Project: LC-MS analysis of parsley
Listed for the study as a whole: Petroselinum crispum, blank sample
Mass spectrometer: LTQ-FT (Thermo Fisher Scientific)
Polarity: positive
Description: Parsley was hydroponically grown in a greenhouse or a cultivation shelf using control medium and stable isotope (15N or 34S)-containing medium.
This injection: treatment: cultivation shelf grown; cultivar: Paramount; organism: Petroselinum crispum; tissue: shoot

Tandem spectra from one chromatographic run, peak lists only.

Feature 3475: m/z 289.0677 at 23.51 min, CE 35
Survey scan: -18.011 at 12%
184.9377=24 | 199.0417=15 | 203.1458=38 | 203.9832=34 | 210.9984=13 | 225.0474=12 | 228.8818=25 | 242.2123=20 | 243.1556=26 | 247.2131=23
261.0536=16 | 266.1555=17 | 270.2433=41 | 271.0841=100

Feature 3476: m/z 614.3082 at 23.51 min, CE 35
341.2964=48 | 355.2492=33 | 382.2267=23 | 395.3702=15 | 452.1601=28 | 484.1680=21 | 485.4276=67 | 549.8397=35 | 559.3483=18 | 570.0855=24
575.5458=20 | 591.6287=29 | 594.1496=21 | 596.0887=100

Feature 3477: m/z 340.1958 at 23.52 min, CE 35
132.0805=100 | 161.0494=5 | 178.1672=13 | 194.0209=3 | 219.1026=4 | 235.9768=29 | 250.2206=15 | 294.2570=5 | 297.0021=4 | 298.1175=3
312.2591=7 | 316.9141=7 | 322.1158=21 | 323.2444=8

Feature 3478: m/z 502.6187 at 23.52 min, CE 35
209.1417=63 | 239.1073=42 | 340.2929=100 | 360.0475=76 | 371.1525=84 | 375.2168=37 | 377.1779=37 | 383.3940=28 | 397.0209=31 | 414.2390=25
436.0856=23 | 473.1211=33 | 484.8672=26 | 491.6641=49

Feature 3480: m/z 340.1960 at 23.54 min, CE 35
132.0676=100 | 162.9754=4 | 178.1116=7 | 193.0224=4 | 219.1332=7 | 231.0190=3 | 235.9165=44 | 250.0450=6 | 251.1939=6 | 296.0934=9
312.1072=12 | 316.9960=18 | 322.0963=29 | 323.1111=12

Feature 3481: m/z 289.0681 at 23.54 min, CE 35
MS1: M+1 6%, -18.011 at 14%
126.9400=14 | 167.0312=19 | 203.1349=15 | 204.1330=32 | 217.1444=18 | 229.1485=21 | 241.9729=17 | 242.9969=24 | 253.0827=16 | 256.7499=13
261.0885=24 | 266.0269=26 | 270.1594=40 | 271.0375=100

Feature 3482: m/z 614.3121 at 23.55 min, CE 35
274.9659=27 | 334.2673=27 | 344.1917=30 | 346.2598=30 | 408.2750=42 | 466.9998=48 | 482.3623=42 | 484.2983=55 | 485.2912=74 | 488.3802=68
549.6564=100 | 552.2989=57 | 596.3559=88 | 597.0709=35

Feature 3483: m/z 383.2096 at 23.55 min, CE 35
131.9976=28 | 133.0069=17 | 203.0854=7 | 217.0688=5 | 221.1557=8 | 227.1372=4 | 245.2512=3 | 263.0834=53 | 278.9129=2 | 329.0771=3
347.1822=10 | 348.1476=4 | 365.2453=100 | 376.7011=7

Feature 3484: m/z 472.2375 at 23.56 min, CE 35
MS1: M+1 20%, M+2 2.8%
245.1953=18 | 264.0059=67 | 264.9625=59 | 265.8971=42 | 289.0167=33 | 294.0815=29 | 295.0756=24 | 295.9368=17 | 311.7902=100 | 341.9731=29
370.0216=60 | 406.1404=24 | 427.7704=30 | 456.4066=62

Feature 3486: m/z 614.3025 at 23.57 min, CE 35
211.8358=51 | 234.1763=22 | 271.3410=27 | 333.0438=18 | 355.0822=41 | 356.3339=30 | 362.0557=69 | 482.8389=29 | 484.5057=100 | 485.5079=89
552.3121=53 | 595.6744=38 | 598.2728=40 | 604.7477=41

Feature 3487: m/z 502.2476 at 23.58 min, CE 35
239.0220=30 | 277.9978=18 | 294.1623=26 | 325.0782=56 | 359.3600=16 | 373.2148=34 | 401.2078=17 | 404.0926=22 | 413.8069=22 | 435.6751=33
456.1146=61 | 484.1226=100 | 485.3288=19 | 492.9740=41

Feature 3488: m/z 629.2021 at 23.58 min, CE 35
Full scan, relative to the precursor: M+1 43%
226.1701=42 | 289.1267=33 | 363.1111=52 | 414.9246=54 | 420.8832=33 | 467.2958=100 | 484.5041=34 | 494.9457=55 | 496.4934=93 | 500.4073=34
555.1014=33 | 583.4697=54 | 584.4576=35 | 599.1236=76

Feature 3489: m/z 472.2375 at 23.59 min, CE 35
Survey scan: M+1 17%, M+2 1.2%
134.1280=30 | 264.1779=67 | 265.1096=100 | 294.2625=40 | 305.8453=39 | 311.1044=32 | 311.7963=99 | 341.0365=27 | 342.1375=30 | 343.2419=51
369.8159=43 | 428.2073=42 | 443.3843=33 | 456.3894=75

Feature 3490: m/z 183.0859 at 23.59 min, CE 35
68.9987=4 | 99.0515=3 | 104.9999=2 | 110.9961=4 | 123.0715=2 | 129.0120=9 | 137.0841=3 | 138.9875=2 | 141.0994=4 | 141.9538=39
146.9535=60 | 155.0779=3 | 164.9902=100 | 166.0664=2

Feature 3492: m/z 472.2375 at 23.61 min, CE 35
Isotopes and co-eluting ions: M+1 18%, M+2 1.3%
174.1541=8 | 258.3224=8 | 259.0198=7 | 264.1296=100 | 277.1267=6 | 294.2796=6 | 295.0962=24 | 339.1725=4 | 339.9125=8 | 368.0240=7
389.0371=3 | 425.2940=7 | 426.1850=12 | 453.4264=6

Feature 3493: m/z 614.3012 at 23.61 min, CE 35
356.0991=61 | 409.1574=17 | 466.3033=28 | 466.9135=30 | 484.4058=34 | 485.2049=99 | 487.7421=24 | 508.7844=17 | 510.1161=30 | 527.9707=20
563.1846=18 | 568.0786=19 | 592.4407=28 | 596.0900=100

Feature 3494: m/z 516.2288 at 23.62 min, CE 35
205.0354=100 | 336.1331=27 | 353.9955=21 | 366.9791=9 | 384.9918=37 | 390.1142=10 | 398.2118=10 | 401.1895=11 | 416.1097=9 | 425.6857=15
480.3231=18 | 497.2960=25 | 498.2844=63 | 504.2288=11

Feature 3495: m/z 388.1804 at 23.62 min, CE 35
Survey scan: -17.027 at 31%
144.9144=7 | 162.8809=21 | 208.0619=15 | 208.8734=100 | 239.1511=4 | 260.2053=7 | 315.3014=4 | 324.2871=20 | 325.0262=88 | 341.2282=4
342.1920=5 | 370.2157=31 | 370.9190=36 | 379.1360=8

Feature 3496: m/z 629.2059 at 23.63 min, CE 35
281.0062=29 | 313.0696=41 | 320.0894=53 | 385.1609=39 | 418.0676=37 | 436.8745=98 | 481.2383=43 | 498.2881=28 | 514.0346=83 | 540.4253=67
568.0860=100 | 592.3574=43 | 611.3452=48 | 612.3568=44

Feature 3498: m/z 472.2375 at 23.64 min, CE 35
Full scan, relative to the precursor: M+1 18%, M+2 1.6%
174.0031=10 | 216.9009=3 | 258.3112=8 | 259.0005=3 | 264.0873=100 | 294.9330=25 | 339.3322=6 | 340.0919=9 | 367.9167=13 | 375.6821=4
425.2381=16 | 426.0957=11 | 453.1923=11 | 454.2140=9

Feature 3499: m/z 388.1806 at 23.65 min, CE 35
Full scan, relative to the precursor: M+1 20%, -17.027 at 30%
127.0889=3 | 145.0893=5 | 162.9279=27 | 175.0600=2 | 208.7863=100 | 226.2598=2 | 259.1368=4 | 260.1434=2 | 324.9814=87 | 328.7170=3
342.1270=2 | 369.9162=17 | 370.7742=38 | 378.8659=7

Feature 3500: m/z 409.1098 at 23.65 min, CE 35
132.0301=38 | 212.1905=22 | 227.1144=16 | 230.9509=33 | 261.0124=16 | 275.1891=14 | 278.1208=24 | 321.2249=14 | 334.0620=100 | 349.2389=15
363.3471=21 | 390.4815=16 | 391.2029=63 | 400.2540=17

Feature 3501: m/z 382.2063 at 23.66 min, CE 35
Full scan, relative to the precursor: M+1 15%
131.9548=18 | 133.0066=8 | 145.0366=3 | 203.1152=10 | 217.1123=4 | 221.0964=10 | 227.0720=7 | 245.1804=11 | 263.0493=62 | 264.9635=2
329.1068=4 | 347.2790=14 | 348.2008=4 | 365.1421=100

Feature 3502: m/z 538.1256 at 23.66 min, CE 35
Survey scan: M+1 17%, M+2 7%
231.1594=8 | 231.9952=3 | 306.1203=11 | 307.0591=7 | 317.0956=4 | 318.0531=4 | 334.0966=100 | 335.1783=82 | 391.0706=1 | 409.1577=62
410.1265=51 | 520.4585=9 | 521.1605=13

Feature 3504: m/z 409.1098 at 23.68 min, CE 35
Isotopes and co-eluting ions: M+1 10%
132.0629=23 | 152.9041=9 | 211.1258=23 | 231.1396=10 | 245.8185=15 | 272.0104=12 | 277.9957=23 | 290.8785=13 | 334.0926=100 | 347.0395=9
349.0488=12 | 362.6513=12 | 390.4360=22 | 391.2316=71

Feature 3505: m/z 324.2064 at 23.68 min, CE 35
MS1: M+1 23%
212.1642=4 | 268.1764=100

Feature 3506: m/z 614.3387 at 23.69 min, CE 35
375.4313=45 | 384.1711=35 | 387.8458=62 | 451.9297=100 | 482.2444=31 | 484.6525=83 | 485.3829=75 | 510.3095=57 | 528.1596=44 | 532.9763=66
539.2560=33 | 552.3217=97 | 596.0303=86 | 597.7460=35

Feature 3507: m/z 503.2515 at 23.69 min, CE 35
196.1166=33 | 281.0197=41 | 325.1248=42 | 326.0476=78 | 372.0829=49 | 385.3256=30 | 397.1151=29 | 398.4701=100 | 399.0856=41 | 417.4512=44
436.6594=34 | 479.7965=43 | 485.3224=88 | 490.8149=64

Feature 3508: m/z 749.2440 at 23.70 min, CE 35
229.9902=64 | 318.2669=27 | 407.3722=19 | 423.0553=75 | 452.7302=23 | 515.4014=35 | 528.0995=33 | 587.4094=89 | 606.3491=26 | 613.7849=100
616.9272=34 | 659.4930=23 | 730.5776=29 | 731.5900=21

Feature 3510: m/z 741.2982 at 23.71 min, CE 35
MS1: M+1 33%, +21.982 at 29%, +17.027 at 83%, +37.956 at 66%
382.0309=100 | 472.8611=65 | 483.2617=30 | 515.1678=49 | 609.4611=51 | 610.3792=44 | 710.7280=51 | 723.3593=51

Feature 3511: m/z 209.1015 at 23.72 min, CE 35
145.0219=7 | 148.9507=3 | 149.9818=32 | 151.0519=2 | 152.9357=3 | 162.8751=100 | 164.8495=3 | 167.1154=6 | 167.9569=14 | 173.0990=3
181.1500=6 | 191.0207=33 | 192.0951=6 | 193.0055=10

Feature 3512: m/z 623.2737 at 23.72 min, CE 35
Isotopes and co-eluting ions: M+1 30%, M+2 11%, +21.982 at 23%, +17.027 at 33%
282.2500=36 | 380.3234=34 | 413.3809=57 | 415.2361=63 | 425.1801=38 | 486.9484=40 | 515.2409=58 | 531.2293=27 | 533.1406=56 | 562.1686=85
587.5421=66 | 603.0651=100 | 604.8062=100 | 605.4235=59

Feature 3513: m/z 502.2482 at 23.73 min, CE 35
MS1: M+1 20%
208.8442=12 | 281.0907=11 | 323.3360=14 | 325.1408=13 | 326.0754=10 | 340.1057=13 | 352.9710=14 | 383.3697=10 | 388.1891=10 | 398.7838=100
456.8776=8 | 471.7937=10 | 485.2630=29 | 486.6991=11

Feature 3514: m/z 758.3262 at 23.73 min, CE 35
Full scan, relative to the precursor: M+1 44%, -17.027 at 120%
243.0189=13 | 281.1091=29 | 325.1596=25 | 326.2364=16 | 336.3590=13 | 393.3226=18 | 464.3682=47 | 506.5046=8 | 542.5532=40 | 549.6053=8
626.2945=100 | 640.0759=10 | 668.4269=10 | 697.8481=12

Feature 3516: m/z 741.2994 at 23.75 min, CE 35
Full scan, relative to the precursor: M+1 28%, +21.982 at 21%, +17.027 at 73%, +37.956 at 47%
364.9058=38 | 368.9747=20 | 459.3763=42 | 557.5349=32 | 579.5095=33 | 607.3180=100 | 621.2990=38 | 695.4739=43 | 723.0156=82

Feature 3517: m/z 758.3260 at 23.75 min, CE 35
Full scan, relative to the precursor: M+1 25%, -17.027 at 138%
387.8351=9 | 393.1036=6 | 428.1918=5 | 441.1882=10 | 464.2661=79 | 494.5149=5 | 560.4828=7 | 576.1724=5 | 595.3231=3 | 626.4749=100
668.3834=25 | 691.8936=4 | 739.5906=5 | 741.0191=18

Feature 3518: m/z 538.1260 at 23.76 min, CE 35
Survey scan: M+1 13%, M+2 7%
231.1058=5 | 306.1405=12 | 317.1292=5 | 334.0668=100 | 391.1597=1 | 409.1230=74 | 520.1950=10

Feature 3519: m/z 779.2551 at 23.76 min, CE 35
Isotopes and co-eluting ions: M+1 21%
408.9648=76 | 491.0100=76 | 527.4837=41 | 548.2144=16 | 617.2440=100 | 694.2685=88 | 715.5550=64 | 735.2949=83 | 760.7918=31

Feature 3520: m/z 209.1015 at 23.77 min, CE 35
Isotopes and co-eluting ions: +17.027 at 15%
135.0612=2 | 139.1146=3 | 144.9685=15 | 150.0816=21 | 152.9608=4 | 163.0167=100 | 167.0789=5 | 167.8974=9 | 177.0383=5 | 180.8897=6
191.0881=40 | 192.1519=6 | 192.9800=10 | 200.1925=3

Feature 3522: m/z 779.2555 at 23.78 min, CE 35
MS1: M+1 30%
303.3581=26 | 329.3216=51 | 359.3388=28 | 362.9988=17 | 408.9093=100 | 526.8259=48 | 691.2963=45

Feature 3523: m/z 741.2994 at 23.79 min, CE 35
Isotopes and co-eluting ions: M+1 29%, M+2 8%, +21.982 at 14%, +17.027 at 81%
372.0811=28 | 389.2175=36 | 425.3620=35 | 478.2974=100 | 534.1299=71 | 562.1020=15 | 619.6017=82

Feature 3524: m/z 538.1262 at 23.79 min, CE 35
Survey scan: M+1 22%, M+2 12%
231.0941=5 | 306.1694=13 | 317.0733=5 | 333.9994=100 | 409.0717=74 | 463.1227=1 | 520.2204=11

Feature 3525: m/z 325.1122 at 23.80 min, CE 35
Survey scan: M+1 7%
144.9996=3 | 162.8391=5 | 212.0949=3 | 268.2057=100 | 269.1670=22 | 270.9567=3 | 288.8504=2

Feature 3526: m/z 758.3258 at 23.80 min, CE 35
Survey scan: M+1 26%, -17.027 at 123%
465.4136=34 | 482.3960=22 | 492.4244=25 | 507.3589=33 | 544.6721=7 | 551.2045=28 | 594.2093=12 | 627.3967=100 | 641.9280=6 | 650.8758=10
669.3360=62 | 692.8433=35 | 714.5748=16 | 730.0648=7

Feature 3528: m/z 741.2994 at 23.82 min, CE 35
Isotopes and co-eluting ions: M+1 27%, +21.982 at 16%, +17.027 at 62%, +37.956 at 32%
393.8831=61 | 431.3397=100 | 433.6530=73 | 516.1212=78 | 537.8173=35 | 580.4673=58 | 623.7892=22 | 679.9418=38 | 681.9285=79 | 724.2971=78

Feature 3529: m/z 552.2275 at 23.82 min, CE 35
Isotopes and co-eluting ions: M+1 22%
165.0502=18 | 181.9821=100 | 301.2691=2 | 367.1912=1 | 382.1976=2

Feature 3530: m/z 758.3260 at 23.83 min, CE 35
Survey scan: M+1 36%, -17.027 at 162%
235.8466=37 | 303.0220=22 | 394.6530=23 | 464.4601=43 | 465.2982=96 | 506.8391=100 | 597.0839=23 | 626.2662=55 | 627.3503=98 | 666.9644=26
669.3760=58 | 699.3300=24 | 705.6205=35 | 741.6379=26

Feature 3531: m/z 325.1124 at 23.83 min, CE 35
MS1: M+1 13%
126.9625=1 | 144.9655=4 | 163.0490=7 | 212.1184=3 | 268.1436=100 | 269.1644=26 | 271.1093=3 | 288.7755=3 | 306.9699=1

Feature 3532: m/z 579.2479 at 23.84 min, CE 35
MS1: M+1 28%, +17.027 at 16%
336.8354=16 | 362.1828=32 | 384.9362=16 | 393.2598=100 | 394.0112=56 | 408.8918=29 | 417.4694=20 | 431.2151=27 | 489.3181=26 | 504.5784=21
557.1944=43 | 561.2111=54 | 561.9529=19 | 570.1234=14

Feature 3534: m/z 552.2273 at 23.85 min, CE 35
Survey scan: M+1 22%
164.9047=15 | 182.0552=100

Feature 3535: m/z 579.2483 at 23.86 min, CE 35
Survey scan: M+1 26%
209.0023=29 | 271.1322=38 | 299.7359=25 | 371.2787=100 | 394.4255=27 | 409.2584=21 | 427.0156=70 | 442.2363=22 | 458.2239=46 | 479.0856=47
555.4395=35 | 560.3210=35 | 561.3307=69 | 562.2880=37

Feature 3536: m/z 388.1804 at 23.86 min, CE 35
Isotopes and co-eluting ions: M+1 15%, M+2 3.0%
144.8703=11 | 146.0531=14 | 162.9957=24 | 163.9251=21 | 208.7689=59 | 209.9055=95 | 227.1177=20 | 325.1106=52 | 326.1128=100 | 343.1399=13
345.2018=22 | 353.1031=10 | 370.6933=40 | 379.9184=16

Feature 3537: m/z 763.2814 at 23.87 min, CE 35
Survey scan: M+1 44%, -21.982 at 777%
393.1838=100 | 445.7225=5 | 495.3531=5 | 578.1642=13 | 602.5430=5 | 628.8672=12 | 644.6683=4 | 682.6415=9 | 744.8154=4 | 745.5888=3

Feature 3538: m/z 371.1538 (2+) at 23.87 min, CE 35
132.0527=73 | 133.0365=23 | 192.0694=17 | 203.0777=41 | 209.0717=80 | 309.0455=17 | 325.1118=47 | 335.1632=17 | 351.1520=21 | 353.1801=100
354.2580=18 | 355.2047=18 | 365.1284=33 | 365.8968=16

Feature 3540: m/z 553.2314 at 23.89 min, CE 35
164.9477=16 | 166.0646=10 | 182.0920=100 | 183.0879=60 | 325.9083=1 | 345.2404=1 | 381.6891=1 | 382.7532=4 | 391.2327=1 | 405.2033=1
407.3716=2 | 435.2051=1 | 487.0862=1 | 535.0980=2

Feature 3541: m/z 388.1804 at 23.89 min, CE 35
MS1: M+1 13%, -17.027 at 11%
145.9969=11 | 162.9802=13 | 163.8517=11 | 208.9398=100 | 209.9650=65 | 226.1534=8 | 227.1765=45 | 324.8924=26 | 325.9304=99 | 343.1527=14
344.7189=8 | 345.3760=21 | 371.1681=65 | 372.0107=30

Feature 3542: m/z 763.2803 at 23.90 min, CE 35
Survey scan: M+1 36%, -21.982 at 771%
276.9006=4 | 393.1764=100 | 527.2476=3 | 577.8860=18 | 629.0524=6 | 644.4606=5 | 717.5540=5

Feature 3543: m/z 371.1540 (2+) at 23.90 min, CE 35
132.0908=91 | 133.0629=44 | 190.1152=12 | 203.1117=38 | 208.0797=15 | 208.9590=76 | 237.0762=12 | 238.9871=19 | 280.0708=13 | 324.9339=59
327.3606=40 | 350.8565=28 | 352.4712=18 | 353.2458=100

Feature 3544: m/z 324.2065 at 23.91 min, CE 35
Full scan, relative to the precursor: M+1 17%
212.0510=3 | 268.1363=100

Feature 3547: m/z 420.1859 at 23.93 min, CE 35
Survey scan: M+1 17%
123.0353=1 | 135.9816=7 | 146.9681=2 | 165.0345=12 | 182.0229=100 | 375.2887=2 | 383.0219=1 | 401.1609=1
